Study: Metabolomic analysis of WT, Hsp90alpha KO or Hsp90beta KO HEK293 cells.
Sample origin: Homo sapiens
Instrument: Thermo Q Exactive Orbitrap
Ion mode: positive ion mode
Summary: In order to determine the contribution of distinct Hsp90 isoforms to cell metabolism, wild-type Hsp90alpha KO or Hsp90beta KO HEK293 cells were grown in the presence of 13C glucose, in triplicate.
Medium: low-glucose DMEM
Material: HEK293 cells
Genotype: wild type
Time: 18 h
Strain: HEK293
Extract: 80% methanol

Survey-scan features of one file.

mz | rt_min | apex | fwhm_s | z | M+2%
406.838 | 7.05 | 8.2e4 | 13 | - | -
307.043 | 7.05 | 7.2e4 | 17 | - | -
454.185 | 7.05 | 5.9e4 | 12 | - | -
174.124 | 7.05 | 5.6e4 | 10 | - | -
406.851 | 7.05 | 5.6e4 | 5 | - | -
247.166 | 7.05 | 5.5e4 | 61 | - | -
406.870 | 7.05 | 5.3e4 | 5 | - | -
417.158 | 7.05 | 4.8e4 | 7 | - | -
564.217 | 7.05 | 4.8e4 | 7 | - | -
87.093 | 7.05 | 4.7e4 | 11 | - | -
148.769 | 7.05 | 4.6e4 | 24 | - | -
217.092 | 7.05 | 4.4e4 | 13 | - | -
326.192 | 7.07 | 1.2e5 | 13 | 1 | -
713.925 | 7.07 | 8.7e4 | 10 | - | -
383.146 | 7.07 | 6.2e4 | 16 | - | -
131.110 | 7.07 | 5.8e4 | 10 | - | -
558.201 | 7.07 | 5.5e4 | 11 | - | -
87.986 | 7.07 | 5.3e4 | 6 | - | -
272.099 | 7.07 | 5.0e4 | 11 | - | -
257.116 | 7.07 | 4.6e4 | 26 | - | -
255.119 | 7.09 | 3.3e5 | 23 | - | -
416.260 | 7.09 | 3.1e5 | 11 | 1 | -
84.081 | 7.09 | 1.4e5 | 55 | - | -
438.242 | 7.09 | 1.2e5 | 16 | - | -
252.102 | 7.09 | 9.4e4 | 15 | - | -
301.143 | 7.09 | 9.0e4 | 11 | - | -
454.220 | 7.09 | 7.9e4 | 13 | - | -
227.919 | 7.09 | 7.4e4 | 10 | - | -
234.024 | 7.09 | 6.0e4 | 16 | - | -
177.069 | 7.09 | 4.6e4 | 16 | - | -
181.014 | 7.09 | 4.3e4 | 7 | - | -
132.311 | 7.09 | 4.1e4 | 7 | - | -
408.102 | 7.09 | 4.0e4 | 15 | - | -
177.504 | 7.09 | 3.2e4 | 7 | - | -
364.151 | 7.11 | 2.7e5 | 17 | 1 | -
345.187 | 7.11 | 1.7e5 | 15 | 1 | -
178.134 | 7.11 | 1.6e5 | 22 | - | -
342.133 | 7.11 | 9.0e4 | 11 | - | -
139.018 | 7.11 | 8.3e4 | 102 | - | -
406.829 | 7.11 | 7.4e4 | 15 | - | -
364.115 | 7.11 | 5.3e4 | 11 | - | -
433.241 | 7.11 | 5.1e4 | 12 | - | -
395.140 | 7.11 | 5.0e4 | 6 | - | -
131.895 | 7.11 | 4.8e4 | 13 | - | -
250.156 | 7.11 | 4.5e4 | 15 | - | -
180.077 | 7.11 | 4.5e4 | 10 | - | -
323.125 | 7.11 | 4.3e4 | 8 | - | -
116.107 | 7.13 | 1.1e5 | 62 | - | -
348.174 | 7.13 | 6.2e4 | 16 | - | -
230.070 | 7.13 | 5.4e4 | 13 | - | -
158.081 | 7.13 | 5.0e4 | 16 | - | -
301.107 | 7.13 | 5.0e4 | 11 | - | -
296.053 | 7.13 | 4.9e4 | 18 | - | -
309.051 | 7.13 | 3.7e4 | 21 | - | -
161.092 | 7.13 | 3.4e4 | 14 | - | -
411.104 | 7.13 | 3.2e4 | 5 | - | -
460.224 | 7.15 | 6.8e4 | 13 | - | -
346.161 | 7.15 | 4.2e4 | 12 | - | -
476.166 | 7.15 | 3.7e4 | 17 | - | -
389.123 | 7.15 | 3.1e4 | 9 | - | -
179.102 | 7.15 | 3.1e4 | 6 | - | -
75.031 | 7.15 | 2.8e4 | 16 | - | -
162.076 | 7.17 | 2.4e5 | 15 | 1 | 5
176.029 | 7.17 | 2.0e5 | 14 | - | -
171.070 | 7.17 | 1.1e5 | 25 | - | -
138.066 | 7.17 | 6.0e4 | 18 | - | -
180.044 | 7.17 | 5.7e4 | 45 | - | -
405.128 | 7.17 | 4.9e4 | 16 | - | -
188.176 | 7.17 | 4.4e4 | 51 | - | -
261.043 | 7.17 | 4.4e4 | 16 | - | -
256.120 | 7.17 | 4.0e4 | 17 | - | -
274.071 | 7.17 | 3.1e4 | 16 | - | -
381.084 | 7.17 | 3.1e4 | 5 | - | -
176.092 | 7.17 | 2.8e4 | 25 | - | -
82.065 | 7.17 | 2.6e4 | 20 | - | -
252.065 | 7.17 | 2.5e4 | 10 | - | -
407.223 | 7.19 | 4.5e4 | 9 | - | -
236.073 | 7.19 | 4.0e4 | 35 | - | -
148.060 | 7.19 | 2.9e4 | 9 | - | -
186.039 | 7.21 | 4.3e4 | 13 | - | -
367.168 | 7.21 | 4.0e4 | 15 | - | -
423.201 | 7.21 | 3.2e4 | 11 | - | -
132.077 | 7.21 | 2.6e4 | 9 | - | -
160.108 | 7.23 | 1.1e5 | 15 | - | -
277.100 | 7.23 | 1.0e5 | 23 | - | -
262.059 | 7.23 | 8.5e4 | 14 | - | -
333.133 | 7.23 | 4.5e4 | 10 | - | -
293.078 | 7.25 | 1.8e5 | 48 | - | -
138.055 | 7.25 | 1.6e5 | 25 | - | -
205.056 | 7.25 | 6.4e4 | 12 | - | -
216.058 | 7.25 | 4.7e4 | 13 | - | -
164.057 | 7.25 | 4.0e4 | 19 | - | -
221.033 | 7.25 | 3.9e4 | 10 | - | -
251.068 | 7.25 | 3.3e4 | 14 | - | -
288.032 | 7.25 | 3.1e4 | 13 | - | -
321.109 | 7.25 | 3.0e4 | 8 | - | -
374.109 | 7.25 | 2.7e4 | 10 | - | -
253.022 | 7.25 | 2.6e4 | 13 | - | -
211.996 | 7.27 | 1.5e5 | 13 | - | -
146.081 | 7.27 | 9.4e4 | 19 | - | -
